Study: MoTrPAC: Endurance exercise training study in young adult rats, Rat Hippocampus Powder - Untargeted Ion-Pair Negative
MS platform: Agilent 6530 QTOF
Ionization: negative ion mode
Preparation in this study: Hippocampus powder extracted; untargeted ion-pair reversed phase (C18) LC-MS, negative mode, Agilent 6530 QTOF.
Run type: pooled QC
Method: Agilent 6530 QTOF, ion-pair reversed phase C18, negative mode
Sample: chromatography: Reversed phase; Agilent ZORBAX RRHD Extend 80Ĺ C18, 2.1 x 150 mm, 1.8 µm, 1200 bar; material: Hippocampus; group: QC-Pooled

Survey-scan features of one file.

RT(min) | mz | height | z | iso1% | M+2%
1.00 | 824.966 | 4.8e3 | - | - | -
1.02 | 463.009 | 1.4e4 | - | - | -
1.02 | 1024.941 | 1.4e4 | - | - | -
1.02 | 576.961 | 5.5e3 | - | - | -
1.02 | 674.938 | 5.3e3 | - | - | -
1.08 | 463.037 | 8.1e3 | - | - | -
1.08 | 503.008 | 7.9e3 | - | - | -
1.08 | 494.988 | 5.3e3 | - | - | -
1.10 | 1158.938 | 5.5e3 | 1 | 37 | -
1.10 | 1190.890 | 4.8e3 | 1 | 38 | -
1.12 | 141.025 | 1.0e5 | 1 | 5 | -
1.12 | 876.965 | 8.0e4 | - | - | -
1.12 | 516.983 | 6.6e4 | - | - | -
1.12 | 860.990 | 5.6e4 | - | - | -
1.12 | 958.972 | 5.0e4 | - | - | -
1.12 | 812.930 | 4.2e4 | - | - | -
1.12 | 698.973 | 4.1e4 | - | - | -
1.12 | 1088.905 | 3.7e4 | 1 | 34 | -
1.12 | 826.906 | 3.7e4 | 1 | 20 | -
1.12 | 616.965 | 3.5e4 | 1 | 18 | -
1.12 | 1154.938 | 3.4e4 | 1 | 42 | 66
1.12 | 1006.897 | 3.3e4 | - | - | -
1.12 | 976.947 | 3.2e4 | 1 | 26 | 25
1.12 | 157.001 | 3.2e4 | - | - | -
1.12 | 336.992 | 3.2e4 | - | - | -
1.12 | 942.997 | 2.7e4 | 1 | 25 | -
1.12 | 1138.963 | 2.5e4 | 1 | 38 | -
1.12 | 1186.888 | 2.2e4 | 1 | 38 | -
1.12 | 713.952 | 2.2e4 | - | - | -
1.12 | 1008.899 | 2.0e4 | 1 | 30 | -
1.12 | 1073.933 | 2.0e4 | - | - | -
1.12 | 239.009 | 1.9e4 | - | - | -
1.12 | 975.950 | 1.8e4 | - | - | -
1.12 | 599.994 | 1.8e4 | - | - | -
1.12 | 1104.881 | 1.7e4 | - | - | -
1.12 | 811.935 | 1.7e4 | - | - | -
1.12 | 991.926 | 1.7e4 | - | - | -
1.12 | 1171.917 | 1.6e4 | - | - | -
1.12 | 1057.958 | 1.6e4 | - | - | -
1.12 | 223.034 | 1.6e4 | - | - | -
1.12 | 1025.003 | 1.4e4 | 1 | 36 | 35
1.12 | 1042.979 | 1.4e4 | 1 | 25 | 18
1.12 | 765.006 | 1.3e4 | 1 | 27 | -
1.12 | 352.967 | 1.3e4 | - | - | -
1.12 | 1106.877 | 1.3e4 | 1 | 34 | -
1.12 | 436.974 | 1.2e4 | - | - | -
1.12 | 1022.873 | 1.1e4 | 1 | 25 | 62
1.12 | 387.050 | 1.1e4 | - | - | -
1.12 | 59.018 | 1.1e4 | - | - | -
1.12 | 631.943 | 1.0e4 | - | - | -
1.12 | 814.930 | 9.9e3 | - | - | -
1.12 | 895.941 | 9.8e3 | - | - | -
1.12 | 927.022 | 9.7e3 | - | - | -
1.12 | 896.938 | 9.2e3 | - | - | -
1.12 | 420.999 | 9.1e3 | - | - | -
1.12 | 994.923 | 9.0e3 | - | - | -
1.12 | 1187.881 | 9.0e3 | - | - | -
1.12 | 1173.919 | 8.6e3 | 1 | 71 | -
1.12 | 798.957 | 8.5e3 | - | - | -
1.12 | 1075.932 | 8.4e3 | - | - | -
1.12 | 1041.983 | 8.2e3 | - | - | -
1.12 | 1091.911 | 8.2e3 | 1 | 84 | 23
1.12 | 879.968 | 8.2e3 | 1 | 80 | -
1.12 | 716.947 | 7.8e3 | - | - | -
1.12 | 420.003 | 7.8e3 | - | - | -
1.12 | 911.918 | 7.4e3 | - | - | -
1.12 | 732.921 | 7.4e3 | - | - | -
1.12 | 1163.929 | 7.2e3 | - | - | -
1.12 | 1124.986 | 7.0e3 | 1 | 32 | -
1.12 | 533.961 | 6.8e3 | - | - | -
1.12 | 1113.935 | 6.8e3 | 1 | 104 | 69
1.12 | 1107.009 | 6.7e3 | - | - | -
1.12 | 781.984 | 6.2e3 | - | - | -
1.12 | 961.975 | 6.1e3 | 1 | 81 | -
1.12 | 1059.958 | 6.0e3 | 1 | 89 | -
1.12 | 1179.900 | 5.8e3 | 1 | 70 | -
1.12 | 1064.943 | 5.7e3 | - | - | -
1.12 | 1196.940 | 5.5e3 | 1 | 108 | -
1.12 | 700.974 | 5.4e3 | - | - | -
1.12 | 1081.922 | 5.2e3 | - | - | -
1.12 | 925.894 | 5.1e3 | - | - | -
1.12 | 1031.927 | 5.1e3 | 1 | 103 | -
1.12 | 1123.978 | 5.0e3 | - | - | -
1.12 | 846.017 | 5.0e3 | - | - | -
1.12 | 1009.026 | 4.9e3 | - | - | -
1.13 | 1122.853 | 5.0e3 | - | - | -
1.13 | 1123.919 | 4.8e3 | - | - | -
1.22 | 145.062 | 3.8e4 | - | - | -
1.23 | 402.165 | 2.0e4 | - | - | -
1.23 | 214.049 | 1.1e4 | - | - | -
1.23 | 471.152 | 6.8e3 | - | - | -
1.23 | 659.267 | 5.7e3 | - | - | -
1.25 | 381.111 | 4.9e4 | 1 | 16 | 7
1.25 | 631.139 | 4.4e4 | - | - | -
1.25 | 756.154 | 4.0e4 | - | - | -
1.25 | 881.167 | 3.3e4 | - | - | -
1.25 | 624.067 | 2.7e4 | - | - | -
1.25 | 589.093 | 1.3e4 | - | - | -
1.25 | 1138.267 | 1.2e4 | - | - | -
1.25 | 883.165 | 1.0e4 | - | - | -
1.25 | 714.109 | 9.9e3 | - | - | -
1.25 | 721.180 | 8.4e3 | - | - | -
1.25 | 1001.109 | 7.9e3 | - | - | -
1.25 | 633.137 | 7.3e3 | - | - | -
1.27 | 499.052 | 4.5e4 | 1 | 14 | 18
1.27 | 506.123 | 1.7e4 | - | - | -
1.27 | 875.098 | 9.5e3 | - | - | -
1.28 | 249.022 | 8.1e4 | 1 | 7 | 9
1.28 | 505.106 | 3.9e4 | - | - | -
1.28 | 630.121 | 3.6e4 | - | - | -
1.28 | 637.191 | 2.3e4 | - | - | -
1.28 | 887.219 | 2.0e4 | - | - | -
1.28 | 762.207 | 2.0e4 | - | - | -
1.28 | 892.258 | 2.0e4 | - | - | -
1.28 | 761.190 | 1.8e4 | - | - | -
1.28 | 893.273 | 1.6e4 | - | - | -
1.28 | 720.162 | 8.7e3 | - | - | -
1.28 | 1017.274 | 8.3e3 | - | - | -
1.28 | 1148.341 | 7.7e3 | - | - | -
1.28 | 595.147 | 6.2e3 | - | - | -
1.30 | 124.008 | 8.7e4 | 1 | 3 | 4
1.30 | 636.175 | 3.5e4 | - | - | -
1.30 | 511.161 | 3.0e4 | 1 | 17 | 13
1.30 | 898.313 | 2.0e4 | 1 | 35 | 19
1.30 | 905.384 | 1.8e4 | 1 | 35 | 13
1.30 | 767.245 | 1.2e4 | - | - | -
1.30 | 643.248 | 1.1e4 | 1 | 31 | 16
1.30 | 380.091 | 1.1e4 | - | - | -
1.30 | 768.260 | 1.0e4 | - | - | -
1.30 | 79.958 | 9.5e3 | - | - | -
1.30 | 1029.381 | 6.7e3 | 1 | 66 | -
1.30 | 1154.396 | 6.6e3 | - | - | -
1.30 | 1023.327 | 6.6e3 | 1 | 73 | -
1.30 | 339.064 | 5.1e3 | - | - | -
1.32 | 779.355 | 1.4e5 | 1 | 30 | 11
1.32 | 1172.562 | 5.9e4 | 1 | 49 | 22
1.32 | 648.285 | 3.7e4 | 1 | 33 | 12
1.32 | 386.146 | 2.7e4 | - | - | -
1.32 | 517.215 | 2.4e4 | - | - | -
1.32 | 773.299 | 2.3e4 | 1 | 34 | -
1.32 | 904.369 | 1.7e4 | - | - | -
1.32 | 1166.507 | 1.4e4 | 1 | 65 | 30
1.32 | 255.077 | 1.3e4 | 1 | 11 | -
1.32 | 1160.452 | 1.3e4 | 1 | 64 | 35
1.32 | 910.423 | 1.3e4 | 1 | 72 | 21
1.32 | 1035.438 | 8.4e3 | 1 | 54 | 26
1.32 | 642.230 | 8.3e3 | - | - | -
1.32 | 518.226 | 5.4e3 | - | - | -
1.33 | 1178.616 | 2.2e4 | 1 | 49 | 16
1.33 | 654.340 | 2.2e4 | 1 | 28 | -
1.33 | 392.201 | 2.0e4 | 1 | 20 | -
1.33 | 130.063 | 1.7e4 | 1 | 7 | -
1.33 | 785.410 | 1.7e4 | 1 | 36 | -
1.33 | 387.164 | 1.4e4 | - | - | -
1.33 | 523.270 | 1.1e4 | 1 | 24 | -
1.33 | 88.041 | 9.1e3 | - | - | -
1.33 | 261.132 | 8.6e3 | - | - | -
1.33 | 916.479 | 7.3e3 | 1 | 41 | -
1.35 | 851.400 | 1.1e4 | 1 | 39 | -
1.35 | 595.316 | 6.2e3 | - | - | -
1.38 | 575.269 | 5.0e3 | - | - | -
1.40 | 585.217 | 1.0e4 | 1 | 16 | -
1.40 | 307.074 | 5.7e3 | - | - | -
1.40 | 265.026 | 4.8e3 | - | - | -
1.42 | 595.167 | 7.5e3 | - | - | -
1.42 | 726.235 | 5.2e3 | 1 | 29 | -
1.43 | 281.031 | 1.8e4 | - | - | -
1.43 | 464.097 | 1.3e4 | 1 | 15 | -
1.43 | 736.186 | 1.1e4 | 1 | 23 | 10
1.43 | 140.012 | 9.5e3 | 1 | 10 | -
1.43 | 323.078 | 7.9e3 | - | - | -
1.45 | 877.204 | 5.2e3 | 1 | 21 | -
1.52 | 929.201 | 4.9e3 | 1 | 31 | 14
1.53 | 605.116 | 1.5e4 | - | - | -
1.53 | 887.154 | 6.4e3 | 1 | 23 | 16
1.53 | 788.182 | 5.6e3 | 1 | 32 | -
1.53 | 647.163 | 4.9e3 | - | - | -
1.55 | 1028.173 | 5.3e3 | 1 | 29 | 12
1.57 | 768.117 | 4.8e3 | 1 | 22 | -
1.58 | 444.032 | 6.5e3 | - | - | -
1.58 | 845.108 | 6.1e3 | 1 | 24 | -
1.82 | 116.929 | 9.5e3 | - | - | -
2.25 | 151.026 | 1.5e4 | 1 | 9 | -
2.36 | 380.177 | 7.3e3 | - | - | -
2.36 | 436.243 | 6.2e3 | - | - | -
2.36 | 283.164 | 5.5e3 | - | - | -
2.38 | 243.063 | 3.2e4 | 1 | 17 | -
2.38 | 374.157 | 2.6e4 | 1 | 20 | 4
2.38 | 396.139 | 1.2e4 | 1 | 19 | -
2.38 | 549.216 | 5.9e3 | 1 | 31 | -
2.38 | 430.224 | 5.6e3 | 1 | 26 | -
2.43 | 487.132 | 2.5e4 | 1 | 28 | 7
3.65 | 132.924 | 8.5e3 | - | - | -
3.65 | 115.921 | 6.9e3 | - | - | -
3.65 | 331.046 | 5.6e3 | - | - | -
3.70 | 128.035 | 5.1e3 | - | - | -
3.71 | 183.971 | 2.1e4 | - | - | -
3.71 | 201.982 | 5.7e3 | - | - | -
3.75 | 146.046 | 5.5e4 | 1 | 8 | -
3.75 | 102.056 | 9.5e3 | 1 | 6 | -
3.76 | 215.961 | 9.7e3 | - | - | -
3.76 | 99.926 | 6.1e3 | - | - | -
3.80 | 245.971 | 1.9e4 | - | - | -
4.24 | 982.990 | 6.1e3 | - | - | -
4.24 | 955.970 | 5.4e3 | - | - | -
4.26 | 980.016 | 2.2e5 | 1 | 22 | 4
4.26 | 1037.930 | 2.1e4 | 1 | 35 | 10
4.26 | 1053.031 | 9.8e3 | 1 | 30 | -
4.26 | 1051.946 | 8.1e3 | 1 | 28 | 7
4.26 | 1079.941 | 6.2e3 | 1 | 38 | -
4.26 | 99.926 | 6.0e3 | - | - | -
4.26 | 132.030 | 5.6e3 | 1 | 14 | -
4.28 | 115.921 | 1.4e4 | - | - | -
4.28 | 132.924 | 7.4e3 | - | - | -
4.29 | 231.956 | 9.7e3 | - | - | -
4.31 | 143.976 | 5.7e3 | - | - | -
4.64 | 116.929 | 7.8e3 | 1 | 13 | -
4.86 | 605.036 | 7.1e3 | 1 | 25 | 13
4.88 | 547.121 | 1.7e4 | 1 | 21 | 6
4.88 | 487.100 | 1.4e4 | 1 | 18 | 5
4.89 | 428.027 | 6.2e3 | 1 | 16 | -
5.03 | 158.939 | 6.4e3 | - | - | -
5.21 | 445.053 | 1.6e4 | 1 | 14 | -
5.56 | 273.038 | 4.4e4 | 1 | 8 | 3
5.56 | 547.083 | 5.9e3 | - | - | -
5.57 | 449.070 | 5.0e3 | 1 | 11 | -
5.67 | 175.025 | 1.8e4 | 1 | 9 | -
5.69 | 533.187 | 2.3e4 | 1 | 25 | 7
5.69 | 173.009 | 7.2e3 | - | - | -
5.69 | 266.090 | 5.1e3 | 1 | 26 | -
5.71 | 440.106 | 4.2e4 | 1 | 20 | 5
5.71 | 586.098 | 1.4e4 | 1 | 58 | 19
5.71 | 134.047 | 1.2e4 | 1 | 11 | -
5.72 | 511.028 | 6.9e3 | 1 | 22 | 13
5.72 | 1087.325 | 6.3e3 | 1 | 40 | 18
5.72 | 380.030 | 6.2e3 | 1 | 27 | 19
5.72 | 129.020 | 5.7e3 | - | - | -
5.74 | 493.018 | 8.1e3 | 1 | 28 | 11
5.87 | 518.136 | 6.3e3 | 1 | 19 | -
5.89 | 308.099 | 2.1e4 | 1 | 15 | 5
5.89 | 617.205 | 2.1e4 | 1 | 29 | 7
5.89 | 500.126 | 1.6e4 | 1 | 21 | -
5.89 | 191.020 | 9.0e3 | - | - | -
5.89 | 209.030 | 5.0e3 | - | - | -
5.91 | 554.149 | 1.9e4 | 1 | 23 | -
5.91 | 245.043 | 1.3e4 | 1 | 6 | -
5.94 | 406.075 | 1.0e4 | - | - | -
5.94 | 582.068 | 9.8e3 | - | - | -
5.94 | 680.046 | 6.7e3 | 1 | 14 | 11
5.96 | 96.970 | 3.4e4 | - | - | -
5.96 | 78.960 | 1.4e4 | - | - | -
5.96 | 639.766 | 7.4e3 | - | - | -
5.96 | 560.140 | 4.8e3 | 1 | 25 | -
5.97 | 194.947 | 5.4e4 | - | - | -
5.97 | 292.924 | 2.8e4 | - | - | -
5.97 | 176.936 | 2.1e4 | - | - | -
5.97 | 390.901 | 1.8e4 | - | - | -
5.97 | 488.877 | 1.3e4 | - | - | -
5.97 | 586.855 | 6.3e3 | - | - | -
6.01 | 624.801 | 5.0e3 | - | - | -
6.06 | 744.760 | 5.9e3 | - | - | -
6.14 | 134.895 | 1.5e4 | - | - | -
6.22 | 639.011 | 6.7e3 | 1 | 17 | 10
6.24 | 519.052 | 2.4e4 | 1 | 14 | 6
6.24 | 136.892 | 5.6e3 | - | - | -
6.26 | 801.064 | 7.6e3 | 1 | 24 | 12
6.27 | 955.972 | 1.1e4 | - | - | -
6.29 | 259.022 | 5.1e3 | 1 | 9 | -
6.46 | 1010.027 | 8.7e3 | 1 | 30 | 8
6.69 | 431.036 | 6.5e3 | - | - | -
6.71 | 625.032 | 5.6e3 | 1 | 18 | -
6.72 | 343.020 | 3.9e4 | 1 | 8 | 3
6.72 | 171.007 | 1.7e4 | - | - | -
6.72 | 709.029 | 1.6e4 | 1 | 16 | -
6.72 | 903.024 | 1.1e4 | 1 | 21 | 12
6.72 | 515.033 | 5.9e3 | - | - | -
6.74 | 537.016 | 3.1e4 | 1 | 12 | 5
6.74 | 731.011 | 1.0e4 | 1 | 17 | -
6.74 | 365.002 | 9.8e3 | 1 | 10 | -
6.74 | 558.998 | 6.3e3 | - | - | -
6.74 | 1097.019 | 6.1e3 | 1 | 25 | -
6.74 | 1091.002 | 5.3e3 | 1 | 62 | 20
6.74 | 462.978 | 5.0e3 | - | - | -
6.81 | 270.932 | 5.3e3 | 1 | 20 | -
6.82 | 500.072 | 3.2e4 | 1 | 18 | 7
6.82 | 672.086 | 1.8e4 | 1 | 46 | 13
6.82 | 829.137 | 1.1e4 | 1 | 36 | -
6.82 | 1001.148 | 9.0e3 | - | - | -
6.82 | 598.049 | 7.1e3 | - | - | -
6.82 | 866.081 | 5.9e3 | - | - | -
6.82 | 522.054 | 5.1e3 | - | - | -
6.82 | 845.103 | 5.0e3 | - | - | -
6.82 | 927.113 | 4.8e3 | 1 | 39 | -
6.86 | 981.019 | 5.9e3 | - | - | -
6.87 | 478.090 | 8.5e4 | 1 | 19 | 9
6.87 | 807.156 | 4.1e4 | 1 | 30 | 19
6.87 | 657.124 | 1.1e4 | 1 | 26 | -
6.87 | 1136.220 | 8.0e3 | 1 | 46 | -
6.87 | 823.122 | 7.1e3 | 1 | 31 | -
6.87 | 1002.152 | 5.4e3 | - | - | -
6.87 | 566.106 | 5.2e3 | - | - | -
6.87 | 1152.191 | 4.9e3 | - | - | -
6.89 | 306.077 | 4.9e5 | 1 | 12 | 5
6.89 | 613.161 | 2.2e5 | 1 | 27 | 14
6.89 | 635.142 | 1.9e5 | 1 | 27 | 14
6.89 | 964.207 | 2.1e4 | 1 | 41 | 27
6.89 | 958.191 | 1.7e4 | 1 | 39 | 29
6.89 | 651.110 | 1.6e4 | 1 | 26 | 16
6.89 | 733.118 | 1.2e4 | 1 | 29 | -
6.89 | 980.173 | 9.8e3 | 1 | 44 | 23
6.89 | 272.089 | 9.5e3 | - | - | -
6.89 | 976.163 | 8.7e3 | 1 | 38 | 63
6.89 | 473.102 | 7.9e3 | 1 | 22 | -
6.89 | 669.080 | 7.6e3 | 1 | 40 | 70
6.89 | 942.225 | 6.0e3 | 1 | 46 | -
6.89 | 1062.184 | 4.9e3 | 1 | 46 | 30
6.91 | 328.059 | 1.6e4 | 1 | 16 | -
6.91 | 1076.199 | 6.7e3 | 1 | 46 | -
6.92 | 763.101 | 9.9e3 | 1 | 26 | 16
6.92 | 476.076 | 4.8e3 | - | - | -
6.94 | 418.069 | 1.2e4 | 1 | 16 | -
6.94 | 769.117 | 1.0e4 | 1 | 31 | 21
6.94 | 607.133 | 9.3e3 | 1 | 22 | -
6.94 | 881.110 | 5.5e3 | 1 | 32 | -
6.94 | 426.035 | 4.9e3 | - | - | -
6.97 | 440.052 | 1.7e4 | 1 | 17 | -
6.99 | 574.027 | 4.8e3 | 1 | 15 | -
7.02 | 536.096 | 1.5e4 | 1 | 18 | 8
7.02 | 462.034 | 5.2e3 | - | - | -
7.15 | 796.076 | 1.4e4 | 1 | 28 | -
7.15 | 892.121 | 1.2e4 | 1 | 34 | 15
7.15 | 782.060 | 5.5e3 | - | - | -
7.15 | 969.186 | 5.1e3 | 1 | 52 | -
7.17 | 774.094 | 7.1e4 | 1 | 26 | 8
7.17 | 762.028 | 7.7e3 | 1 | 49 | 18
7.17 | 963.157 | 4.9e3 | 1 | 41 | -
7.19 | 662.102 | 3.3e5 | 1 | 26 | 6
7.19 | 540.054 | 2.0e5 | 1 | 18 | 4
7.19 | 993.657 | 5.3e4 | 2 | 77 | -
7.19 | 834.116 | 8.0e3 | 1 | 42 | 15
7.20 | 760.077 | 4.0e4 | 1 | 28 | 13
7.20 | 1004.647 | 1.2e4 | 2 | 76 | -
7.22 | 644.038 | 5.2e3 | 1 | 33 | -
7.24 | 744.105 | 2.4e4 | 1 | 28 | 6
7.24 | 684.084 | 1.8e4 | 1 | 31 | 9
7.24 | 562.036 | 7.2e3 | 1 | 25 | 10
7.27 | 725.097 | 8.1e3 | 1 | 35 | 15
7.29 | 985.153 | 3.2e4 | 1 | 45 | 11
7.29 | 922.131 | 1.7e4 | 1 | 33 | 13
7.30 | 944.113 | 6.1e3 | 1 | 44 | -
7.32 | 1007.135 | 1.4e4 | 1 | 40 | 16
7.32 | 582.074 | 4.9e3 | 1 | 22 | -
7.37 | 146.966 | 1.0e4 | - | - | -
7.54 | 980.016 | 1.8e4 | - | - | -
7.75 | 519.053 | 7.4e3 | 1 | 17 | -
7.85 | 493.027 | 2.1e4 | 1 | 18 | 6
7.85 | 515.009 | 6.2e3 | 1 | 26 | -
7.87 | 647.065 | 1.3e5 | 1 | 20 | 6
7.87 | 669.046 | 1.9e4 | 1 | 27 | -
7.87 | 323.029 | 1.6e4 | 1 | 13 | -
7.87 | 583.058 | 1.6e4 | 1 | 18 | -
7.87 | 982.991 | 8.3e3 | - | - | -
7.87 | 839.043 | 6.4e3 | 1 | 28 | 17
7.87 | 861.027 | 5.6e3 | 1 | 22 | -
7.89 | 971.100 | 1.4e4 | 1 | 36 | 13
7.89 | 993.082 | 1.3e4 | 1 | 35 | 16
7.89 | 1015.064 | 7.9e3 | 1 | 41 | 13
7.90 | 408.007 | 5.8e3 | - | - | -
7.97 | 982.923 | 8.1e3 | - | - | -
7.97 | 492.992 | 6.5e3 | - | - | -
7.97 | 1056.040 | 5.4e3 | - | - | -
7.99 | 686.038 | 3.0e4 | 1 | 25 | 8
7.99 | 671.029 | 2.8e4 | 1 | 26 | 8
8.00 | 695.038 | 3.3e4 | 1 | 22 | -
8.00 | 1058.070 | 1.9e4 | 1 | 32 | 13
8.00 | 732.028 | 1.3e4 | 1 | 29 | 8
8.00 | 1080.050 | 1.3e4 | - | - | -
8.00 | 1096.062 | 1.2e4 | 1 | 37 | -
8.00 | 347.016 | 9.1e3 | 1 | 16 | -
8.00 | 1102.031 | 5.3e3 | 1 | 66 | 24
8.02 | 710.048 | 1.2e5 | 1 | 26 | 7
8.02 | 1073.080 | 4.3e4 | 1 | 41 | 13
8.02 | 1117.041 | 1.6e4 | - | - | -
8.02 | 607.027 | 5.3e3 | - | - | -
8.07 | 832.068 | 7.7e3 | 1 | 33 | -
8.09 | 347.040 | 6.2e3 | - | - | -
8.12 | 146.966 | 9.6e3 | - | - | -
8.47 | 1169.123 | 5.3e3 | - | - | -
8.47 | 709.118 | 5.1e3 | - | - | -
8.49 | 737.083 | 8.4e3 | - | - | -
8.49 | 1073.656 | 5.2e3 | - | - | -
8.50 | 1064.168 | 1.7e4 | 1 | 23 | -
8.50 | 1062.665 | 8.7e3 | 1 | 29 | -
8.50 | 444.029 | 6.4e3 | - | - | -
8.50 | 717.106 | 6.3e3 | - | - | -
8.52 | 980.016 | 2.2e5 | 1 | 23 | 5
8.52 | 982.991 | 1.3e5 | 1 | 21 | -
8.52 | 1055.199 | 8.6e3 | - | - | -
8.52 | 1051.944 | 7.0e3 | - | - | -
8.54 | 693.120 | 1.8e6 | 1 | 25 | 6
